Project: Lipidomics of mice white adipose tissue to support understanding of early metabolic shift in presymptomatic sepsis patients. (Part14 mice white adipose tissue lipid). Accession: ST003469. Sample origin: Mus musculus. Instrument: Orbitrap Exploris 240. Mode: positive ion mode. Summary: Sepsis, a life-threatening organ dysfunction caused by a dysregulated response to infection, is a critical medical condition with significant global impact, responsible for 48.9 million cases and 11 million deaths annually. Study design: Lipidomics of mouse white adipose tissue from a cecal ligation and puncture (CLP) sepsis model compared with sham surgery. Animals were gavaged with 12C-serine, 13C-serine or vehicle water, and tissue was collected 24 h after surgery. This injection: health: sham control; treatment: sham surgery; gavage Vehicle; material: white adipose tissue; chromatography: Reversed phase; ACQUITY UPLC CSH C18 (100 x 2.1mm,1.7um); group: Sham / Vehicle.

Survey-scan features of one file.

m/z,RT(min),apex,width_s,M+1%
243.183,0.54,4.5e7,3,30
384.772,0.56,2.9e7,3,48
485.358,0.56,2.6e7,3,27
202.180,0.57,5.5e7,3,13
316.212,0.58,1.2e8,3,19
300.217,0.58,1.6e7,3,16
230.175,0.58,7.5e6,3,-
599.390,0.59,3.7e7,3,35
300.199,0.59,1.7e7,3,31
272.186,0.59,8.4e6,3,-
221.111,0.60,9.4e7,3,13
441.788,0.60,1.2e7,3,48
238.099,0.61,1.5e9,4,14
207.057,0.61,7.7e7,5,12
220.089,0.61,4.8e7,4,12
202.078,0.61,2.6e7,5,10
203.086,0.61,6.8e6,5,-
430.243,0.63,5.1e7,5,19
713.422,0.66,1.3e7,6,44
205.079,0.72,1.0e8,4,13
471.073,0.72,1.0e7,3,27
449.348,0.73,2.1e7,3,31
393.286,0.73,8.9e6,3,28
376.259,0.73,7.0e6,3,21
460.269,0.74,1.8e8,5,27
474.285,0.74,4.7e7,5,29
453.167,0.74,1.6e7,5,29
652.303,0.74,1.5e7,3,46
458.254,0.74,1.2e7,3,31
437.193,0.74,1.1e7,5,23
299.121,0.74,1.1e7,3,25
415.211,0.75,6.6e8,4,27
488.300,0.75,3.5e8,4,33
432.238,0.75,1.8e8,4,29
846.442,0.75,2.4e7,3,60
281.138,0.75,1.7e7,4,18
202.078,0.75,1.6e7,4,15
397.201,0.75,1.0e7,4,23
295.118,0.75,1.0e7,4,22
250.119,0.77,3.0e7,3,13
245.111,0.87,1.3e7,3,14
568.340,1.00,9.5e6,5,35
544.340,1.05,2.0e7,6,31
297.082,1.08,4.3e7,4,22
223.064,1.08,3.1e7,4,-
389.112,1.08,2.3e7,4,34
299.062,1.08,1.9e7,4,20
371.101,1.08,1.4e7,4,30
520.340,1.13,1.6e7,4,29
282.279,1.23,2.1e7,3,19
300.290,1.23,1.2e7,3,20
522.355,1.33,4.1e7,4,28
496.340,1.35,8.3e7,4,27
302.305,1.35,2.2e7,3,20
529.399,1.41,2.3e7,5,33
485.112,1.42,1.3e7,5,37
463.131,1.43,1.9e8,4,41
371.101,1.43,1.0e8,4,31
297.082,1.43,9.1e7,4,-
223.064,1.43,7.6e7,4,-
445.120,1.43,7.1e7,4,42
508.188,1.43,4.2e7,5,43
480.157,1.43,3.8e7,4,43
299.062,1.43,3.8e7,4,-
298.082,1.43,1.8e7,4,-
355.070,1.43,1.4e7,4,30
281.051,1.43,1.3e7,4,-
299.078,1.43,1.2e7,4,17
501.086,1.43,1.1e7,5,39
225.043,1.43,9.9e6,4,-
224.062,1.43,9.6e6,4,7
202.078,1.43,9.1e6,4,13
300.061,1.43,8.0e6,4,-
225.060,1.43,7.6e6,4,-
522.204,1.43,6.8e6,5,53
604.363,1.44,1.8e7,4,38
531.274,1.44,8.9e6,4,36
654.332,1.57,9.5e6,3,35
524.371,1.92,1.4e7,5,29
575.105,2.00,1.4e7,4,46
596.223,2.00,1.2e7,5,49
559.131,2.00,9.4e6,4,58
554.176,2.01,5.0e8,5,51
371.101,2.01,4.7e8,5,32
537.149,2.01,1.3e8,5,49
582.207,2.01,1.1e8,5,52
519.139,2.01,4.7e7,5,46
355.070,2.01,3.4e7,5,31
223.064,2.01,2.2e7,4,-
202.078,2.01,1.8e7,3,13
445.120,2.01,7.3e6,5,45
284.331,2.06,1.2e7,4,15
528.426,2.11,1.8e7,4,35
500.395,2.11,1.0e7,3,34
477.319,2.11,9.3e6,4,27
472.363,2.12,1.7e7,5,28
201.112,2.12,1.2e7,5,10
327.289,2.14,7.1e6,7,20
353.266,2.17,1.1e7,3,22
745.514,2.17,8.6e6,3,43
686.574,2.18,1.4e7,5,39
691.530,2.18,1.3e7,7,40
472.363,2.21,1.7e7,4,28
201.112,2.21,1.1e7,4,9
528.426,2.22,9.1e6,5,32
371.101,2.24,3.0e7,4,32
440.410,2.25,1.3e8,4,30
499.376,2.76,9.1e6,5,33
649.124,2.92,1.3e7,5,57
628.195,2.93,1.1e9,5,58
371.101,2.93,1.1e8,5,31
223.064,2.93,8.1e7,5,-
611.168,2.93,5.4e7,5,57
656.226,2.93,4.2e7,6,59
445.120,2.93,3.5e7,5,41
593.158,2.93,3.0e7,5,53
202.078,2.93,2.5e7,5,11
355.070,2.93,1.8e7,5,23
670.242,2.93,1.1e7,5,67
224.062,2.93,9.9e6,5,15
389.112,2.93,9.6e6,4,29
633.150,2.93,7.1e6,4,57
225.061,2.93,6.9e6,5,-
487.376,3.11,8.7e6,4,31
447.383,3.11,7.4e6,5,31
381.298,3.15,3.3e7,4,24
747.592,3.15,1.4e7,6,43
742.637,3.15,1.3e7,5,45
801.576,3.15,9.6e6,4,45
557.443,3.15,7.5e6,3,75
229.180,3.18,7.2e6,3,14
614.143,3.20,8.1e6,4,55
445.120,3.23,5.7e7,3,40
522.204,3.23,4.8e7,3,45
630.172,3.24,2.1e7,3,57
554.176,3.26,2.3e7,4,50
519.139,3.26,1.6e7,4,46
468.441,3.28,9.5e7,4,32
379.321,3.29,2.4e7,4,26
396.347,3.29,9.9e6,4,26
371.316,3.33,4.2e7,3,25
393.298,3.33,7.9e6,3,25
381.336,3.34,1.8e7,3,24
398.363,3.34,1.3e7,3,25
211.206,3.35,1.2e7,7,15
371.101,3.43,1.0e7,4,31
478.178,3.43,8.5e6,3,40
630.173,3.46,1.4e7,3,54
207.174,3.49,2.2e7,4,15
379.321,3.53,2.6e7,3,26
211.206,3.55,1.9e7,4,16
398.363,3.55,8.5e6,4,25
538.144,3.58,5.6e7,4,49
521.118,3.58,4.7e7,4,47
449.399,3.59,1.3e7,4,34
489.391,3.59,1.1e7,4,35
532.391,3.69,4.7e7,4,35
459.302,3.69,1.9e7,4,29
476.329,3.69,1.8e7,4,32
504.360,3.69,7.9e6,3,35
540.426,3.72,1.9e7,4,35
702.214,3.74,1.6e9,5,66
730.245,3.74,4.0e7,5,65
667.177,3.74,2.8e7,4,64
445.120,3.74,2.5e7,4,38
202.078,3.74,2.2e7,5,12
371.101,3.74,2.0e7,4,27
685.187,3.74,1.9e7,4,59
758.276,3.74,1.5e7,5,-
759.277,3.74,1.2e7,5,68
223.064,3.74,1.2e7,4,-
315.093,3.74,9.5e6,4,32
355.070,3.74,9.4e6,3,19
703.150,3.74,7.9e6,3,-
744.262,3.76,1.2e7,5,-
723.142,3.76,1.0e7,5,58
745.263,3.76,9.9e6,5,65
593.158,3.77,1.3e7,5,55
628.195,3.78,7.3e6,5,60
381.336,3.84,1.0e8,4,27
403.318,3.84,2.9e7,4,24
454.425,3.84,2.3e7,4,33
398.363,3.84,2.1e7,4,27
426.394,3.84,1.8e7,5,32
440.410,3.84,1.2e7,4,26
419.292,3.84,8.3e6,4,22
211.206,3.92,2.2e7,5,14
338.342,3.92,8.2e6,4,21
688.162,3.95,6.8e6,5,65
257.211,4.03,1.6e7,3,17
505.386,4.03,1.1e7,4,30
507.402,4.03,7.7e6,3,31
383.352,4.03,7.5e6,5,25
221.190,4.05,7.5e6,4,17
459.383,4.05,6.8e6,5,34
211.206,4.07,2.5e7,5,15
532.472,4.07,2.3e7,5,38
504.441,4.07,1.5e7,5,35
518.457,4.07,7.0e6,5,35
481.365,4.08,1.1e7,5,31
255.195,4.09,4.5e7,4,15
237.185,4.09,3.7e7,4,18
476.410,4.09,1.7e7,5,33
667.177,4.12,8.7e6,4,63
201.112,4.14,1.4e7,5,12
456.368,4.14,1.0e7,5,32
596.223,4.16,1.3e8,5,54
519.139,4.16,1.8e7,5,50
395.352,4.24,1.0e7,5,26
431.350,4.29,9.0e6,5,29
426.394,4.30,3.4e7,5,30
409.368,4.30,3.0e7,5,30
482.457,4.30,1.2e7,4,33
454.425,4.31,1.5e7,4,32
211.206,4.33,1.7e7,5,16
762.180,4.34,2.8e7,6,71
463.339,4.40,9.6e6,5,31
441.358,4.40,8.0e6,5,27
405.373,4.41,1.1e7,5,30
339.289,4.41,1.0e7,5,23
458.384,4.41,8.6e6,5,29
201.112,4.41,8.1e6,5,11
552.197,4.45,2.6e7,4,49
447.383,4.45,1.3e7,6,33
461.435,4.51,1.3e7,5,35
801.552,4.51,1.0e7,4,52
550.447,4.54,1.4e7,5,37
612.163,4.56,8.5e7,4,57
714.507,4.66,2.6e7,6,44
552.197,4.72,1.4e7,4,52
797.161,4.75,1.1e7,6,61
776.232,4.76,1.4e9,5,74
832.295,4.76,2.6e7,5,71
202.078,4.76,2.2e7,5,12
741.195,4.76,1.9e7,5,-
818.281,4.76,1.5e7,6,72
742.196,4.76,1.5e7,5,68
804.264,4.78,7.5e7,5,71
726.530,4.80,8.4e6,5,52
670.468,4.80,8.1e6,4,46
568.457,4.87,1.1e7,5,37
624.520,4.87,9.3e6,5,40
762.180,4.92,3.7e7,5,71
568.457,5.02,1.3e7,5,36
668.465,5.08,9.9e6,5,41
411.383,5.08,7.8e6,5,28
568.457,5.14,1.0e7,5,38
624.520,5.15,7.6e6,5,44
736.528,5.19,7.5e6,8,46
494.457,5.25,1.1e7,7,36
449.399,5.26,4.5e7,5,31
466.425,5.26,2.4e7,5,32
431.388,5.26,1.8e7,5,33
522.488,5.26,1.4e7,6,38
471.381,5.26,1.2e7,5,33
211.206,5.26,7.8e6,5,17
762.180,5.29,3.2e7,5,71
704.523,5.41,6.8e6,7,39
670.242,5.42,1.6e8,5,62
754.538,5.52,7.1e6,7,48
762.180,5.54,1.0e7,5,70
694.481,5.61,1.2e7,8,44
730.538,5.61,1.2e7,20,45
670.505,5.62,7.9e6,5,46
830.569,5.70,8.2e6,12,51
554.442,5.73,2.2e7,5,36
780.554,5.73,2.0e7,6,50
559.397,5.73,7.3e6,5,35
686.182,5.74,6.6e7,6,63
762.543,5.74,6.8e6,7,44
912.197,5.82,6.9e6,6,89
626.216,5.87,3.5e7,6,57
519.438,5.90,3.6e7,6,35
479.446,5.90,3.5e7,6,35
570.546,5.90,8.5e6,6,40
542.514,5.91,1.1e7,6,33
670.506,5.94,7.8e6,5,47
757.557,5.95,7.1e6,8,26
762.180,5.95,7.0e6,6,74
646.504,6.04,6.8e6,6,44
780.554,6.05,2.6e7,7,47
806.569,6.07,2.2e7,7,52
730.538,6.11,3.5e7,7,44
596.489,6.13,8.2e6,9,42
850.251,6.14,9.5e8,7,81
202.078,6.14,1.5e7,6,10
719.571,6.14,1.1e7,7,45
906.314,6.15,2.3e7,7,87
624.520,6.15,9.4e6,10,53
892.300,6.15,9.0e6,7,80
871.180,6.16,6.9e6,7,86
815.214,6.16,6.8e6,6,-
878.282,6.18,4.1e7,7,76
738.543,6.19,1.3e7,8,42
718.538,6.21,8.2e6,8,36
720.496,6.22,1.5e7,7,49
568.457,6.23,2.6e7,7,37
626.216,6.25,8.1e6,6,59
756.554,6.28,2.1e7,10,47
702.214,6.29,3.2e7,7,68
685.187,6.29,8.9e6,5,69
595.137,6.29,7.9e6,5,50
782.569,6.31,1.7e7,8,52
411.383,6.31,7.9e6,6,31
768.554,6.34,7.6e6,8,53
622.504,6.36,1.2e7,6,41
678.567,6.36,6.9e6,6,45
544.472,6.37,9.6e6,6,41
600.535,6.37,7.7e6,6,42
255.195,6.37,7.2e6,6,20
646.504,6.40,7.6e6,6,44
522.488,6.49,2.1e7,5,35
550.519,6.50,2.2e7,6,39
499.412,6.50,1.6e7,6,33
536.504,6.50,8.2e6,6,33
494.457,6.51,7.9e7,6,34
477.430,6.52,1.2e7,6,35
730.245,6.53,1.1e7,8,70
595.137,6.54,2.5e7,6,52
667.177,6.54,1.3e7,6,60
702.214,6.55,1.3e8,6,65
594.473,6.58,1.6e7,7,-
756.554,6.59,2.2e8,7,46
646.481,6.63,3.1e7,6,38
744.554,6.63,2.4e7,7,46
636.520,6.63,1.1e7,8,42
690.543,6.64,2.1e7,7,41
746.512,6.64,1.5e7,7,46
766.574,6.64,1.5e7,7,49
782.569,6.66,4.5e7,7,49
696.496,6.67,1.0e8,7,44
703.575,6.68,1.5e8,6,45
494.457,6.70,1.9e7,6,31
714.543,6.70,1.0e7,14,52
451.415,6.70,8.8e6,6,28
594.473,6.77,2.7e7,8,38
638.536,6.77,2.3e7,7,45
806.569,6.79,1.6e8,7,51
694.598,6.79,7.2e6,7,48
706.538,6.87,2.0e7,8,43
636.520,6.87,1.1e7,7,42
832.585,6.89,1.7e7,14,53
477.430,6.89,1.2e7,9,33
738.647,6.95,9.1e6,8,46
638.536,6.99,1.3e7,7,39
744.554,7.00,1.0e7,9,46
620.489,7.02,2.4e7,7,41
732.554,7.13,4.8e8,8,45
754.535,7.13,1.6e7,7,46
744.260,7.16,1.2e8,6,69
582.473,7.17,8.0e6,8,39
536.165,7.22,1.2e7,7,46
904.591,7.25,1.2e7,7,53
782.569,7.29,6.7e8,8,48
764.522,7.29,2.5e7,7,48
804.551,7.29,2.1e7,8,52
672.497,7.31,8.4e6,11,39
650.536,7.38,2.0e7,7,43
706.597,7.39,8.7e6,9,45
582.473,7.41,1.6e7,7,35
705.592,7.46,6.8e6,9,-
760.201,7.49,2.6e7,7,70
808.585,7.51,7.3e7,14,50
852.230,7.51,2.1e7,8,86
880.262,7.51,9.1e6,6,85
790.537,7.51,8.0e6,9,54
758.569,7.59,3.4e8,10,47
790.575,7.59,1.2e7,8,51
780.551,7.59,1.1e7,8,45
652.551,7.60,2.5e7,7,44
708.614,7.60,1.0e7,8,49
776.232,7.64,2.1e7,8,74
741.195,7.64,1.4e7,7,70
650.536,7.67,2.9e7,7,45
655.491,7.67,8.3e6,7,41
706.598,7.68,1.2e7,7,46
700.234,7.82,2.8e7,7,69
690.542,7.82,9.4e6,9,42
784.585,7.83,1.3e8,9,48
652.551,7.84,3.4e7,7,44
708.614,7.84,1.7e7,7,51
657.506,7.84,1.0e7,8,46
740.522,7.85,2.3e7,8,42
680.583,7.86,1.1e7,8,49
720.553,7.90,9.5e6,10,43
981.333,7.99,1.8e7,8,86
596.489,7.99,9.4e6,8,37
953.302,8.01,1.7e7,10,84
924.270,8.03,6.1e8,8,88
980.333,8.03,1.9e7,8,-
202.078,8.03,9.5e6,10,13
758.569,8.04,2.8e8,9,47
952.301,8.04,1.8e7,10,-
850.251,8.04,7.8e6,9,-
851.252,8.04,6.9e6,9,82
716.559,8.06,2.3e7,10,46
761.579,8.08,7.0e6,9,-
766.538,8.09,1.4e7,9,53
566.478,8.09,1.2e7,14,-
796.585,8.09,6.9e6,9,44
